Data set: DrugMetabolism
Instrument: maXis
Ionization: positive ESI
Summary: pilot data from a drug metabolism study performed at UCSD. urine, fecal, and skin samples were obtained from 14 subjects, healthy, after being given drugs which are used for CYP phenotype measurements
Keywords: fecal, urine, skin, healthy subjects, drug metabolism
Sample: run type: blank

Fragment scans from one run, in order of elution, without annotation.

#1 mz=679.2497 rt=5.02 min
337.106 54,
338.108 16,
339.113 4,
365.069 4,
365.137 100,
366.141 26,
367.136 3,
367.167 2,
658.139 2

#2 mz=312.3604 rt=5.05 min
95.081 8,
149.056 100,
209.113 15,
238.871 5,
250.123 8,
253.121 5,
298.226 6,
307.210 6,
310.212 7,
312.362 22

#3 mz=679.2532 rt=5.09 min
99.006 2,
228.160 2,
243.101 2,
244.097 2,
337.104 50,
338.108 10,
365.137 100,
366.142 8

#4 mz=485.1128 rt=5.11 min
106.034 6,
163.075 10,
301.067 5,
313.290 7,
323.143 8,
352.062 8,
368.296 7,
408.067 5,
482.217 5,
485.117 100

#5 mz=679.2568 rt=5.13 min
337.107 37,
338.118 6,
365.136 100,
366.140 15,
367.153 3

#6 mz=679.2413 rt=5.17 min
195.100 2,
337.105 53,
338.115 12,
365.136 100,
366.140 21,
367.144 2

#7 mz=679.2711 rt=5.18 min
337.104 54,
338.108 11,
339.110 3,
365.136 100,
366.140 22,
367.136 3

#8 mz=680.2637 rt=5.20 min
337.104 45,
338.104 9,
365.136 100,
366.140 16,
367.147 3,
388.413 2

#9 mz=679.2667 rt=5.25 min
337.104 42,
338.106 8,
365.060 3,
365.137 100,
366.139 21,
367.142 4,
677.483 3,
677.533 2

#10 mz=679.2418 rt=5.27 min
242.162 2,
337.105 44,
338.109 9,
339.114 3,
365.137 100,
366.142 22,
677.486 3

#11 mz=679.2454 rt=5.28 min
337.107 49,
338.109 11,
365.137 100,
366.142 27,
367.147 4,
677.486 2

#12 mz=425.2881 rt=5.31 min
237.050 8,
265.073 6,
284.131 6,
293.113 6,
362.936 6,
365.134 28,
366.132 10,
407.359 5,
423.229 8,
425.289 100

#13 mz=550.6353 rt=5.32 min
234.038 4,
298.353 4,
302.284 3,
309.201 3,
337.100 15,
338.109 4,
365.131 3,
449.017 3,
548.662 4,
550.631 100

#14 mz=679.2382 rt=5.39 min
337.105 52,
338.105 6,
339.113 3,
365.136 100,
366.138 14,
676.784 2

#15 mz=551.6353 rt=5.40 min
223.061 9,
230.137 6,
237.000 5,
299.056 6,
337.103 11,
386.135 6,
447.764 8,
492.368 8,
507.659 6,
551.634 100

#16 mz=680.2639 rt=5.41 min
337.105 52,
338.108 12,
339.105 3,
365.135 100,
366.139 19,
367.145 6

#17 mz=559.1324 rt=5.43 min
224.094 2,
225.065 6,
335.890 2,
356.068 2,
371.098 5,
372.103 2,
373.102 3,
374.100 4,
544.248 2,
559.131 100

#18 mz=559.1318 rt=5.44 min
223.062 3,
225.051 2,
285.008 3,
301.062 2,
337.105 4,
357.080 2,
373.097 2,
556.536 2,
557.268 2,
559.132 100

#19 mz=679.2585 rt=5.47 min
337.105 42,
338.108 10,
339.116 2,
365.136 100,
366.139 27,
367.141 5

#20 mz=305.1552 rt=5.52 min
149.054 7,
193.019 6,
212.131 6,
230.882 5,
236.878 6,
287.027 7,
300.905 9,
303.137 9,
303.273 6,
305.155 100

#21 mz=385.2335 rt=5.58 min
141.053 92,
209.073 72,
273.079 67,
328.882 72,
329.200 69,
338.367 100,
339.349 92,
358.899 86,
383.200 69,
383.272 100

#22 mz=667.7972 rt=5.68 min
178.128 13,
206.124 13,
275.033 14,
366.059 13,
465.270 12,
601.848 13,
641.919 13,
664.459 15,
666.144 17,
667.795 100

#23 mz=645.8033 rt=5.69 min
108.083 15,
115.070 9,
117.090 8,
157.120 7,
175.131 16,
233.174 6,
329.160 7,
337.106 100,
391.312 7,
643.586 11

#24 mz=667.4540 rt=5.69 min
137.063 18,
193.087 18,
194.117 22,
239.921 18,
337.103 17,
337.237 25,
421.337 18,
643.608 19,
665.434 24,
667.452 100

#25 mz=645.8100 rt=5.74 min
108.083 13,
117.086 25,
137.099 8,
157.119 10,
166.129 13,
175.126 13,
204.152 12,
233.172 11,
337.104 100,
643.595 18

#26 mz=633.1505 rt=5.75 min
225.061 4,
337.107 6,
355.068 3,
356.069 2,
357.063 3,
371.105 4,
373.100 7,
374.097 3,
590.033 2,
633.148 100

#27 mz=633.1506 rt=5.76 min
223.065 8,
300.074 3,
337.114 6,
357.069 8,
371.112 4,
372.104 4,
373.101 11,
374.096 6,
630.535 4,
633.150 100

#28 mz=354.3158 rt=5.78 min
77.001 15,
107.048 10,
151.146 9,
236.036 11,
313.290 28,
314.299 13,
331.304 100,
332.305 10,
352.212 10,
354.318 29

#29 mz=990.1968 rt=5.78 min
179.142 7,
211.125 5,
325.219 5,
337.108 8,
338.120 8,
582.764 5,
987.190 10,
987.717 5,
988.666 8,
990.187 100

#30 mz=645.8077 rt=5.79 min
108.082 21,
115.072 7,
117.089 24,
137.104 13,
166.126 16,
175.130 21,
337.105 100,
392.313 7,
425.315 8,
643.587 16

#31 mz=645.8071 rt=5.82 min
108.083 18,
115.073 18,
117.087 18,
137.103 24,
175.131 29,
176.132 10,
233.172 12,
291.212 12,
337.104 100,
643.593 14

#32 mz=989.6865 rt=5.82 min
101.090 4,
137.056 4,
153.084 6,
389.247 5,
679.002 4,
795.551 5,
959.809 5,
987.204 8,
987.701 17,
989.680 100

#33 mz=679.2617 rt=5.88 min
117.088 2,
337.105 52,
338.107 13,
365.135 100,
366.141 17,
367.138 3

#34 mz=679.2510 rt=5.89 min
337.104 49,
338.111 11,
365.136 100,
366.140 22,
367.140 2

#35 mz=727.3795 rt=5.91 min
108.081 16,
117.086 7,
137.100 7,
166.126 9,
291.210 8,
302.703 7,
337.105 100,
338.109 21,
505.343 9,
685.427 9

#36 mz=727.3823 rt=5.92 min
117.089 16,
137.105 20,
175.129 24,
186.124 14,
195.804 10,
273.189 10,
337.106 100,
338.123 10,
505.332 12,
725.481 10

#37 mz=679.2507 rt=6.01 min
337.105 51,
338.106 12,
365.136 100,
366.142 27,
367.137 3

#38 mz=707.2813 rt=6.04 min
108.083 4,
116.087 4,
117.084 7,
200.117 3,
337.100 6,
365.133 100,
366.140 10,
454.388 4,
538.112 4,
621.408 3

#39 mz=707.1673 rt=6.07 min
297.085 4,
301.059 5,
337.114 11,
338.106 8,
365.136 100,
366.139 30,
371.094 4,
372.113 6,
373.095 7,
707.171 80

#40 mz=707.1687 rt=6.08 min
117.085 3,
224.062 5,
357.061 3,
365.136 100,
366.142 20,
371.108 4,
373.097 10,
431.095 3,
447.123 3,
707.168 82

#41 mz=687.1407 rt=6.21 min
99.077 10,
117.087 11,
137.104 9,
175.132 13,
247.828 13,
337.102 12,
604.130 7,
685.323 8,
685.426 11,
687.133 100

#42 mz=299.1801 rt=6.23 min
123.106 6,
173.072 5,
219.988 5,
233.892 10,
239.152 10,
263.243 10,
265.259 9,
266.984 7,
297.173 7,
299.184 100

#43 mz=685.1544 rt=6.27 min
117.071 44,
175.134 62,
203.092 46,
233.172 100,
338.105 51,
339.110 45,
365.138 46,
366.143 74,
367.142 59,
682.622 44

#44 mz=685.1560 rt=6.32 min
175.134 52,
247.836 51,
337.082 49,
338.113 57,
365.128 75,
366.142 100,
425.304 63,
429.275 53,
439.900 52,
661.343 51

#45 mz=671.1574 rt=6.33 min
101.092 51,
108.083 67,
115.073 70,
117.088 90,
137.103 92,
166.125 63,
175.132 63,
195.147 56,
233.171 100,
273.190 71

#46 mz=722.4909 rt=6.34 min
108.081 15,
117.086 19,
175.130 18,
495.264 18,
551.329 38,
552.325 13,
607.391 37,
663.453 100,
664.457 50,
685.438 18

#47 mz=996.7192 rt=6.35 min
117.087 12,
166.126 14,
175.130 14,
233.174 25,
291.217 15,
337.104 100,
338.109 10,
445.334 9,
465.342 12,
685.436 21

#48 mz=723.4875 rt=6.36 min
495.264 18,
551.329 26,
552.331 13,
607.392 38,
608.397 20,
663.454 100,
664.455 44,
665.457 11,
685.432 46,
686.438 12

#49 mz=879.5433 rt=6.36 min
217.105 100,
218.106 10,
233.176 4,
291.220 4,
322.257 3,
333.186 4,
337.104 10,
378.275 4,
822.235 5,
855.290 4

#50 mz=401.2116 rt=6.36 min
163.071 13,
306.979 13,
352.680 97,
353.182 34,
353.684 20,
354.189 16,
357.994 30,
367.996 22,
377.994 24,
399.306 100

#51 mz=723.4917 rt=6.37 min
439.204 11,
495.265 23,
551.331 27,
552.332 12,
607.391 43,
608.397 11,
663.453 100,
664.457 43,
685.436 34,
686.439 12

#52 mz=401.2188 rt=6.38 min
115.958 17,
117.955 13,
262.052 15,
311.943 13,
352.678 100,
353.180 43,
367.006 14,
377.999 23,
389.713 14,
399.307 77

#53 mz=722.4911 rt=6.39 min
495.265 21,
496.272 8,
551.330 31,
552.336 10,
607.393 40,
608.393 16,
663.455 100,
664.457 55,
665.456 9,
685.436 25

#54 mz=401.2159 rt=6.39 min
163.073 31,
352.678 100,
353.179 15,
353.680 18,
360.194 26,
367.990 15,
376.999 16,
377.999 20,
389.711 24,
399.305 49

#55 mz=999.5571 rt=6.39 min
137.101 3,
175.130 4,
204.152 4,
233.176 6,
262.191 3,
337.106 100,
338.112 19,
339.114 6,
685.435 15,
686.438 6

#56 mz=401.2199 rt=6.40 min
117.954 12,
163.071 18,
352.679 100,
353.179 32,
353.682 24,
354.180 19,
368.005 13,
378.010 17,
379.007 16,
399.307 52

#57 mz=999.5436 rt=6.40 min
117.088 4,
175.129 5,
233.178 5,
262.193 4,
335.185 3,
337.105 100,
338.109 15,
339.115 3,
685.435 18,
686.436 6

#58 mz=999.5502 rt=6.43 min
137.106 3,
233.177 6,
291.223 3,
337.104 100,
337.163 2,
338.107 28,
339.126 3,
685.433 19,
686.432 11

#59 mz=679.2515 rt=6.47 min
247.828 3,
337.105 47,
338.107 12,
365.135 100,
366.101 2,
366.140 28,
367.144 3,
467.807 2,
495.258 2,
663.460 3

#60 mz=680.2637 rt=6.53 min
108.081 4,
337.105 39,
338.103 8,
365.136 100,
366.141 22,
367.145 2

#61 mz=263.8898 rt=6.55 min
113.091 7,
176.118 6,
177.160 7,
195.060 7,
207.871 6,
224.898 7,
229.890 6,
261.126 13,
262.133 100,
263.891 16

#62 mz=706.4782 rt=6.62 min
137.105 3,
204.147 3,
233.154 3,
273.197 3,
365.135 100,
366.145 22,
383.289 3,
407.742 3,
700.457 3,
706.484 22

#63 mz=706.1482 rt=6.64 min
117.089 3,
216.131 3,
243.097 2,
365.138 100,
366.139 9,
367.137 2,
385.727 2,
447.291 3,
703.928 3,
706.142 18

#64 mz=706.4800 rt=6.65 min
117.089 5,
233.175 4,
247.832 3,
308.205 3,
326.246 3,
337.100 3,
365.134 100,
366.138 27,
466.314 3,
706.485 21

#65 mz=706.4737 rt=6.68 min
137.053 4,
157.123 3,
283.266 4,
306.218 4,
331.206 3,
365.136 100,
365.205 4,
366.140 12,
366.247 4,
666.569 4

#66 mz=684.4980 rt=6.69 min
108.082 29,
115.072 28,
117.087 100,
175.131 43,
204.155 29,
233.174 50,
291.217 28,
337.107 32,
365.134 36,
367.140 36

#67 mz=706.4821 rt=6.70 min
117.087 4,
137.105 5,
215.147 4,
233.167 5,
291.217 6,
365.136 100,
366.141 12,
704.759 3,
704.827 3,
706.483 46

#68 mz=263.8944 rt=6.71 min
86.053 4,
111.077 6,
160.007 4,
205.160 7,
210.879 4,
222.867 7,
234.899 7,
235.893 4,
244.876 5,
262.134 100

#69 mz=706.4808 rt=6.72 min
117.085 4,
174.071 5,
175.136 4,
214.119 4,
244.167 4,
305.875 3,
337.102 3,
365.136 100,
366.137 17,
706.481 43

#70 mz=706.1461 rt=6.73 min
175.130 5,
244.167 2,
326.223 3,
337.101 3,
363.909 4,
365.137 100,
366.145 16,
367.143 4,
408.257 3,
706.148 19

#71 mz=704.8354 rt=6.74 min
101.093 5,
117.093 4,
157.119 4,
213.118 3,
230.102 3,
232.108 4,
305.873 4,
365.136 100,
366.139 17,
367.140 6

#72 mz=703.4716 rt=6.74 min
115.074 6,
175.126 13,
233.172 5,
248.170 11,
283.258 6,
337.104 7,
365.134 100,
366.136 28,
389.252 6,
390.249 5

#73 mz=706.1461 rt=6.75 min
117.084 3,
175.134 4,
203.093 3,
233.174 3,
244.164 3,
365.084 4,
365.136 100,
366.139 26,
621.417 3,
706.146 32

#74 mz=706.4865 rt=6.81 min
99.082 3,
117.087 7,
166.123 4,
175.131 8,
283.261 5,
365.137 100,
366.138 21,
704.487 3,
704.832 4,
706.481 41

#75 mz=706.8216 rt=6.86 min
99.075 3,
117.083 3,
137.101 4,
175.131 6,
195.153 3,
363.908 4,
365.136 100,
366.140 30,
704.829 4,
706.817 37

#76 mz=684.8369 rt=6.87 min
101.091 28,
108.082 58,
115.071 36,
117.087 100,
137.104 38,
175.132 58,
233.174 52,
337.108 35,
365.132 24,
366.142 39

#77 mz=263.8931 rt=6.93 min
150.942 5,
175.108 6,
189.126 4,
208.135 6,
210.884 4,
212.880 5,
217.890 6,
227.152 5,
261.133 11,
262.134 100

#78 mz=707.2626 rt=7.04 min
117.089 4,
231.151 5,
233.165 4,
235.174 4,
248.165 3,
262.718 3,
305.861 4,
306.127 3,
365.135 100,
366.139 21

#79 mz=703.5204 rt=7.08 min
87.039 10,
101.092 7,
108.079 8,
117.088 12,
137.102 10,
233.172 14,
365.081 9,
365.136 100,
366.138 8,
409.268 8

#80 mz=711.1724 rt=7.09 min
117.087 10,
137.103 13,
195.803 10,
196.141 9,
365.138 100,
366.138 75,
367.153 12,
677.472 9,
707.585 14,
708.581 11

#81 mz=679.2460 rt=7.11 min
337.105 43,
338.101 8,
339.112 3,
365.135 100,
366.138 26,
663.461 2

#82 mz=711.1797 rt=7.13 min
175.130 12,
195.148 11,
273.180 7,
365.137 100,
366.138 68,
367.148 7,
707.599 16,
708.580 14,
708.677 9,
709.557 7

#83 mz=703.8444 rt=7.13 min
87.038 4,
115.073 5,
117.087 7,
137.106 8,
233.174 7,
365.136 100,
366.137 13,
496.815 4,
527.135 4,
700.519 4

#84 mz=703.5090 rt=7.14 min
108.084 11,
117.087 26,
175.135 24,
233.173 13,
293.193 6,
365.138 100,
366.147 14,
541.394 9,
643.384 7,
700.690 6

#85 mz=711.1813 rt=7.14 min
99.077 14,
115.112 9,
117.087 11,
157.100 15,
175.130 12,
365.134 100,
366.144 63,
367.139 14,
707.581 23,
709.589 13

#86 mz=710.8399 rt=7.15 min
115.072 7,
166.130 6,
175.130 9,
233.172 11,
365.135 100,
366.139 46,
367.149 9,
707.485 6,
707.574 9,
708.588 9

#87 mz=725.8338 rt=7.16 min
438.292 19,
467.811 14,
552.323 15,
581.354 15,
607.383 37,
663.455 100,
664.451 31,
686.437 18,
713.398 13,
725.828 71

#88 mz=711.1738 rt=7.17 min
108.082 9,
117.087 22,
137.103 10,
175.127 12,
233.180 9,
365.136 100,
366.140 49,
367.140 17,
398.773 12,
707.574 12

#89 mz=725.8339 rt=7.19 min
115.073 28,
117.090 29,
551.325 60,
607.392 44,
608.411 46,
663.451 74,
664.459 35,
685.433 45,
724.182 40,
725.830 100

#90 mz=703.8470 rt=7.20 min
99.068 5,
101.090 7,
108.081 8,
117.088 12,
137.104 9,
157.130 5,
166.124 14,
175.133 9,
365.136 100,
366.136 19

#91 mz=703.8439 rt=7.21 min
108.082 11,
117.088 21,
137.105 6,
175.137 7,
195.149 7,
233.171 9,
291.215 7,
309.230 6,
365.137 100,
366.140 17

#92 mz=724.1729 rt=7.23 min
248.168 20,
357.205 23,
439.201 19,
495.269 24,
496.271 25,
607.394 37,
608.398 32,
663.461 100,
664.450 34,
721.608 21

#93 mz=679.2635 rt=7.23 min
337.105 61,
338.110 11,
338.143 3,
365.136 100,
366.141 21

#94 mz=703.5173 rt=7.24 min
99.076 12,
108.080 18,
115.071 11,
117.086 21,
137.107 10,
166.124 11,
175.131 20,
233.176 21,
365.136 100,
366.140 15

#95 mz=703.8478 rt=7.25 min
108.084 7,
115.071 7,
117.088 24,
159.131 7,
175.130 17,
176.135 7,
204.170 7,
291.714 8,
365.136 100,
366.138 27

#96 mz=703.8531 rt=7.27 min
85.096 5,
115.071 11,
117.088 20,
137.106 12,
175.129 12,
233.175 8,
365.138 100,
366.141 22,
367.141 5,
609.064 5

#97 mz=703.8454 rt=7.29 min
101.092 8,
108.082 18,
115.072 6,
117.088 26,
137.104 14,
175.132 8,
233.174 12,
291.215 6,
365.135 100,
366.137 8

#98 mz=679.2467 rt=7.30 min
337.105 36,
337.156 2,
338.108 11,
365.136 100,
366.138 18,
367.144 3

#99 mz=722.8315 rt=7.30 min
117.085 25,
175.133 52,
244.188 26,
409.272 41,
438.789 27,
551.332 58,
607.392 56,
663.456 54,
664.456 100,
665.449 27

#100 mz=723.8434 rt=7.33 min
115.070 21,
175.128 35,
383.259 21,
439.206 37,
495.281 23,
551.327 62,
607.390 28,
657.580 22,
663.458 100,
664.455 28

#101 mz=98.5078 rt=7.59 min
85.014 6,
86.003 7,
86.999 100,
90.942 14,
95.007 6,
95.944 7,
96.005 84,
96.053 6,
97.003 12

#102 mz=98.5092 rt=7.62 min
78.993 9,
86.998 76,
87.998 12,
88.948 6,
90.941 17,
95.024 7,
96.005 100,
97.008 16
